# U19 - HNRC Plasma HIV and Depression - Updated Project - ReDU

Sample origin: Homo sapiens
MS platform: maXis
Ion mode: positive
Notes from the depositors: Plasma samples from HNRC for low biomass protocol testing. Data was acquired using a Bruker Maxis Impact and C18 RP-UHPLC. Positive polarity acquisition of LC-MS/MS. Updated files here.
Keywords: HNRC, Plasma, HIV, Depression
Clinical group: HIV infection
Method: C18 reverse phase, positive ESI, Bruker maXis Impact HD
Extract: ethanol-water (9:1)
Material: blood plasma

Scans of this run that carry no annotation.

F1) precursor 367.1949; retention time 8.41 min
# mz,relative abundance
105.0007,577
121.1018,441
128.9851,467
227.0554,430
231.0634,399
277.1092,499
367.1945,9999

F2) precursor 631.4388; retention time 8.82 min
# mz,relative abundance
313.2053,984
331.2191,1216
332.2195,650
513.2948,1622
613.4429,727
628.4033,4145
628.9149,2361
629.4123,978
629.4848,620
631.4404,9999

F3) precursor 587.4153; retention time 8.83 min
# mz,relative abundance
271.2442,444
558.0039,680
585.4046,595
587.4152,9999

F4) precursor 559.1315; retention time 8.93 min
# mz,relative abundance
225.0423,432
281.0521,236
281.1715,835
287.0078,825
301.0597,580
339.2513,380
357.0660,626
543.4103,234
557.3727,290
559.1313,9999

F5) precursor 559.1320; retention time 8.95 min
# mz,relative abundance
225.0600,505
266.9930,365
281.1716,749
299.0583,549
339.2498,445
355.0738,357
361.2313,389
557.3823,589
557.4595,465
559.1318,9999

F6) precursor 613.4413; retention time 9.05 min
# mz,relative abundance
109.1015,1568
193.1953,1045
251.1995,1183
253.2533,1114
381.2907,1362
382.3035,1251
611.4229,1086
613.4414,9999

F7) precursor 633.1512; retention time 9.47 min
# mz,relative abundance
223.0630,722
225.0617,359
285.0095,257
299.0624,300
301.0601,413
355.0720,604
356.0715,342
357.0695,1211
361.0229,258
633.1491,9999

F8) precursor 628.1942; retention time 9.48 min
# mz,relative abundance
223.0638,4355
225.0441,1958
281.0505,1471
285.0099,3130
299.0607,3469
355.0695,9999
356.0691,3618
357.0682,1653
359.0308,2076
371.1026,1911

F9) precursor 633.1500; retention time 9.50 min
# mz,relative abundance
223.0624,511
224.0637,294
225.0580,466
285.0089,308
287.0092,330
299.0616,557
355.0690,619
356.0736,507
357.0682,1248
633.1491,9999

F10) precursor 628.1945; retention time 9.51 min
# mz,relative abundance
223.0644,4602
225.0443,2054
281.0503,1672
285.0095,3520
299.0623,3593
355.0704,9999
356.0706,3208
357.0667,2116
359.0276,2082
371.1027,1947

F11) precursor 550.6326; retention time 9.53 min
# mz,relative abundance
79.0557,426
149.1335,503
151.1464,457
177.1075,446
184.8885,524
225.0404,549
401.3465,452
550.6298,9999

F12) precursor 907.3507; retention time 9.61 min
# mz,relative abundance
184.8898,74
283.0188,1171
341.3049,165
515.1923,71
627.5317,188
628.5421,77
649.5137,195
886.3667,114
904.3717,88
907.3500,9999

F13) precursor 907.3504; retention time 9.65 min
# mz,relative abundance
133.0852,526
283.0176,8896
284.0325,666
341.3042,986
627.5330,2401
628.5385,1273
649.5137,1203
650.5121,634
739.3944,444
907.3483,9999

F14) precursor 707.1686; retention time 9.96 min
# mz,relative abundance
223.0619,320
225.0447,404
285.0079,392
299.0622,423
355.0681,784
356.0681,572
357.0681,756
361.0276,605
431.0836,382
707.1680,9999

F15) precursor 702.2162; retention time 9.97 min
# mz,relative abundance
223.0632,4050
281.0501,1700
285.0095,2477
299.0620,5000
341.0177,1511
355.0701,9999
356.0696,2527
359.0299,3042
371.0992,2247
429.0893,2201

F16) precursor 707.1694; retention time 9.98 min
# mz,relative abundance
223.0642,401
285.0102,359
299.0618,518
301.0641,416
355.0716,621
356.0719,578
357.0681,916
359.0310,356
360.0306,366
707.1694,9999

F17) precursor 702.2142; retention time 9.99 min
# mz,relative abundance
223.0645,4201
281.0500,1371
285.0106,2146
299.0620,4191
355.0699,9999
356.0703,3159
357.0681,1633
359.0288,3820
371.1007,1997
429.0905,1937

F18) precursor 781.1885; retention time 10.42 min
# mz,relative abundance
285.0088,396
286.0097,446
299.0616,435
300.0628,464
301.0623,498
355.0709,1125
356.0705,746
357.0681,1322
373.0951,540
781.1891,9999

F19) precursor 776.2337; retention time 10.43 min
# mz,relative abundance
223.0634,3139
285.0101,1826
299.0621,3576
341.0181,1720
355.0699,9999
356.0714,3659
357.0678,1872
359.0280,3103
371.1012,2961
429.0888,2539

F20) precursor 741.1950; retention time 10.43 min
# mz,relative abundance
149.0440,4648
167.0553,2702
225.0437,2942
239.0956,3134
281.0502,5073
299.0623,9999
300.0626,2544
341.0202,2527
359.0284,5205
415.0367,3039

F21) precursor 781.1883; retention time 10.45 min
# mz,relative abundance
223.0638,873
225.0463,467
285.0074,452
299.0647,524
355.0694,1290
356.0699,1014
357.0670,921
359.0296,453
361.0252,461
781.1886,9999

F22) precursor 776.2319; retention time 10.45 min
# mz,relative abundance
223.0645,4108
281.0507,2250
285.0089,2450
299.0620,4194
355.0692,9999
356.0711,3481
357.0707,2534
359.0288,4040
371.1012,3947
429.0883,2348

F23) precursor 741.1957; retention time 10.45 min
# mz,relative abundance
167.0551,4008
225.0425,3032
281.0515,4350
299.0619,9999
300.0610,3864
344.9776,2369
355.0680,3383
359.0267,6284
360.0278,2654
415.0392,2839

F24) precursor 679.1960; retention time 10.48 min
# mz,relative abundance
80.9487,889
123.0407,762
142.9373,9999
144.9333,1008
160.9457,599
164.9197,1376
184.8867,698
264.8481,1805
511.2768,663
677.4877,712

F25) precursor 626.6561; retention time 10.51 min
# mz,relative abundance
190.9031,1323
476.9918,801
478.9926,723
541.0129,1077
542.0088,872
559.0137,749
622.0256,824
623.0327,9696
624.0353,9999
625.0334,1584

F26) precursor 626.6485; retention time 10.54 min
# mz,relative abundance
355.0682,581
477.9874,680
478.9893,752
540.0140,619
541.0062,1080
542.0131,561
559.0209,639
623.0327,9574
624.0334,9999
625.0355,1638

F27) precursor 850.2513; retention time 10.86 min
# mz,relative abundance
223.0637,2384
285.0107,1199
299.0618,3005
355.0703,9999
356.0710,3652
357.0698,1604
359.0288,3254
371.1008,3440
372.1015,1334
429.0877,2575

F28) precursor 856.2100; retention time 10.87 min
# mz,relative abundance
223.0635,1614
299.0620,1877
301.0590,1632
355.0683,4294
356.0700,3761
357.0697,4598
358.0687,1943
372.1020,1540
373.0957,2174
856.2059,9999

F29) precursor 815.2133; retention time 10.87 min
# mz,relative abundance
149.0443,2253
167.0558,1938
221.0853,2281
239.0934,3195
281.0499,3357
285.0095,2358
299.0613,4653
355.0694,9999
356.0688,3474
359.0282,1963

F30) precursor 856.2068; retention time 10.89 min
# mz,relative abundance
299.0666,1749
300.0633,1604
355.0696,3082
356.0700,3330
357.0682,4447
358.0708,1711
361.0241,1500
371.1025,1768
373.0967,2120
856.2054,9999

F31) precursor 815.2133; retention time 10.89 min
# mz,relative abundance
149.0450,1651
221.0839,2629
239.0954,3679
281.0524,2380
285.0132,2152
299.0618,4028
355.0701,9999
356.0698,3086
357.0685,1695
359.0260,2783

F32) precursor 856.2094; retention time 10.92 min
# mz,relative abundance
223.0648,3931
299.0630,2705
355.0694,6276
356.0755,3430
357.0656,5937
358.0682,2641
360.0309,2441
361.0203,2689
373.0947,2254
856.2069,9999

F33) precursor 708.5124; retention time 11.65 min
# mz,relative abundance
439.2039,1677
495.2661,6952
496.2664,3618
551.3299,8935
552.3314,3037
607.3933,9999
608.3947,4045
609.3958,1289
663.4513,9110
664.4530,2890

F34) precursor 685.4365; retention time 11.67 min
# mz,relative abundance
685.4364,9999

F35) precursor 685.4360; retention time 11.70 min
# mz,relative abundance
685.4360,9999

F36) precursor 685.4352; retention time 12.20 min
# mz,relative abundance
158.9632,684
175.0042,432
189.0520,524
191.0287,412
216.9203,898
226.9475,1072
237.1124,398
267.1236,485
418.9938,442
685.4354,9999

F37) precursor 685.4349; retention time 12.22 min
# mz,relative abundance
80.9460,406
134.0191,450
156.9882,381
158.9638,1198
216.9228,1183
220.9639,406
226.9500,752
284.9125,406
683.6344,633
685.4342,9999

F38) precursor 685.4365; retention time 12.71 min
# mz,relative abundance
90.9755,727
158.9636,2058
175.0323,1193
205.0447,553
226.9541,2741
268.9516,553
683.3749,669
685.4359,9999

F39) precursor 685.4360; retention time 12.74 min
# mz,relative abundance
64.9776,614
90.9771,798
156.9867,769
158.9668,995
216.9242,774
217.0772,554
226.9522,2270
270.9797,655
682.5424,548
685.4355,9999

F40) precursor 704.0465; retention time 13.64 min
# mz,relative abundance
602.0249,518
622.0333,489
644.0098,9999
645.0184,1516
685.9727,375

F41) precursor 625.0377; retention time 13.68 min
# mz,relative abundance
393.9702,250
413.9776,174
415.9716,173
455.9866,215
475.9940,258
477.9894,472
540.0060,1218
558.0158,409
622.0284,9999
623.0314,1891

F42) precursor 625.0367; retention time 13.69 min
# mz,relative abundance
393.9707,310
413.9780,204
415.9722,203
455.9881,260
475.9930,294
477.9888,502
540.0065,1367
558.0170,461
622.0287,9999
623.0319,1914

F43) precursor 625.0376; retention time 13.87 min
# mz,relative abundance
393.9708,249
413.9773,155
455.9888,200
475.9947,220
477.9902,432
540.0065,1234
541.0107,171
558.0164,375
622.0289,9999
623.0319,2005
